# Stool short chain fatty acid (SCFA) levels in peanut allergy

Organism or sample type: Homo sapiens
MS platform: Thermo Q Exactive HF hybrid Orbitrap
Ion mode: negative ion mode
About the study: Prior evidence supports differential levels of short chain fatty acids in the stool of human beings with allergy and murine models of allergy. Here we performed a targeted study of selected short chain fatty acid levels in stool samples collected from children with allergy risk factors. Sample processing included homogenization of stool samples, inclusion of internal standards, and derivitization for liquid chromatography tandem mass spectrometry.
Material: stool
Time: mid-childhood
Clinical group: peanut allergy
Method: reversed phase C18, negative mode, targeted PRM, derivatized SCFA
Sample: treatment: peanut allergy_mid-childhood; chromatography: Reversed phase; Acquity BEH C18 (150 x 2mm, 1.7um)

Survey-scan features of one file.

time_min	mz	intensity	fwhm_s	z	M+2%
7.23	255.9509	5.3e3	3	-	-
7.24	299.0960	2.8e4	25	-	-
7.24	199.9208	9.9e3	66	-	-
7.24	235.9919	8.7e3	4	-	-
7.24	234.7613	7.2e3	6	-	-
7.24	309.8566	6.8e3	52	-	-
7.24	468.8972	6.1e3	9	-	-
7.24	169.0499	6.1e3	4	-	-
7.24	186.9387	5.8e3	4	-	-
7.24	187.0606	5.5e3	15	-	-
7.24	425.0512	5.5e3	2	-	-
7.24	447.0508	5.1e3	2	-	-
7.24	171.0267	9.9e3	65	-	-
7.24	185.0425	8.3e3	64	-	-
7.24	390.8748	5.9e3	3	-	-
7.24	396.8822	5.6e3	10	-	-
7.24	219.9498	5.2e3	5	-	-
7.24	180.8125	5.1e3	6	-	-
7.24	159.8860	5.0e3	5	-	-
7.25	349.0851	2.4e4	3	-	-
7.25	376.1042	2.3e4	3	1	-
7.25	417.9254	7.0e3	2	-	-
7.25	204.9663	5.3e3	3	-	-
7.25	163.0393	5.1e3	13	-	-
7.25	197.0813	7.3e3	28	-	-
7.26	351.0822	8.8e3	2	-	-
7.26	184.8891	5.3e3	9	-	-
7.26	174.9977	1.0e4	2	-	-
7.26	235.8613	9.4e3	6	-	-
7.26	287.9059	8.1e3	61	-	-
7.26	264.0992	6.0e3	3	-	-
7.26	205.0115	5.1e3	3	-	-
7.27	259.0138	6.9e3	4	-	-
7.27	193.0501	5.7e3	5	-	-
7.27	291.8653	5.2e3	6	-	-
7.27	174.9142	1.4e4	5	-	-
7.27	265.8511	1.4e4	66	-	-
7.27	292.8706	6.7e3	30	-	-
7.27	168.8355	5.9e3	3	-	-
7.27	207.0507	5.0e3	7	-	-
7.27	207.8775	5.0e3	3	-	-
7.28	317.0894	8.3e3	2	-	-
7.28	215.0922	7.9e3	64	-	-
7.29	339.9086	9.9e3	63	-	-
7.29	360.8581	5.0e3	2	-	-
7.30	344.1257	7.0e3	23	-	-
7.30	242.8748	5.7e3	4	-	-
7.30	311.0962	6.4e3	10	-	-
7.30	291.8748	5.3e3	4	-	-
7.31	263.8896	6.4e3	14	-	-
7.31	282.9538	7.2e3	32	-	-
7.31	249.9188	5.1e3	8	-	-
7.31	430.9288	5.0e3	6	-	-
7.32	187.8730	8.2e3	64	-	-
7.32	255.0333	6.0e3	42	-	-
7.32	244.8975	5.7e3	5	-	-
7.32	230.7661	5.5e3	8	-	-
7.32	214.1445	1.1e4	11	-	-
7.32	182.0644	1.0e4	2	-	-
7.32	252.0990	8.2e3	3	-	-
7.32	345.9020	5.1e3	3	-	-
7.32	200.1287	5.0e3	4	-	-
7.33	257.8192	1.0e4	63	-	-
7.33	294.9854	9.7e3	54	-	-
7.33	329.0743	8.0e3	3	-	-
7.33	171.8313	6.5e3	4	-	-
7.33	196.8942	5.1e3	4	-	-
7.33	174.9964	1.4e4	6	-	-
7.33	209.9350	1.1e4	66	-	-
7.33	235.9909	9.8e3	8	-	-
7.33	190.0140	8.6e3	3	-	-
7.34	234.0520	1.6e4	4	-	-
7.34	179.0456	1.4e4	4	-	-
7.34	286.9124	5.5e3	7	-	-
7.34	293.8850	1.6e4	65	-	-
7.34	200.9191	6.6e3	20	-	-
7.34	297.1346	6.1e3	16	-	-
7.34	219.8623	6.0e3	8	-	-
7.34	316.8749	5.9e3	12	-	-
7.35	180.9296	8.8e3	9	-	-
7.35	397.1306	8.3e3	14	-	-
7.35	294.1099	6.6e3	2	-	-
7.35	209.0757	6.3e3	3	-	-
7.35	367.9068	5.7e3	5	-	-
7.35	417.9254	5.4e3	8	-	-
7.35	181.9313	5.3e3	1	-	-
7.35	285.0514	6.6e3	6	-	-
7.35	358.8613	5.6e3	12	-	-
7.36	278.0783	9.7e3	3	-	-
7.36	171.8310	8.2e3	6	-	-
7.36	246.0285	6.5e3	2	-	-
7.36	411.8552	5.2e3	10	-	-
7.36	323.0401	2.2e4	3	-	-
7.36	379.9223	7.2e3	15	-	-
7.36	259.0137	5.4e3	41	-	-
7.36	165.0549	5.2e3	3	-	-
7.36	217.1078	5.0e3	9	-	-
7.36	265.9108	1.8e4	65	-	-
7.36	298.0181	1.2e4	3	-	-
7.36	321.0780	5.9e3	4	-	-
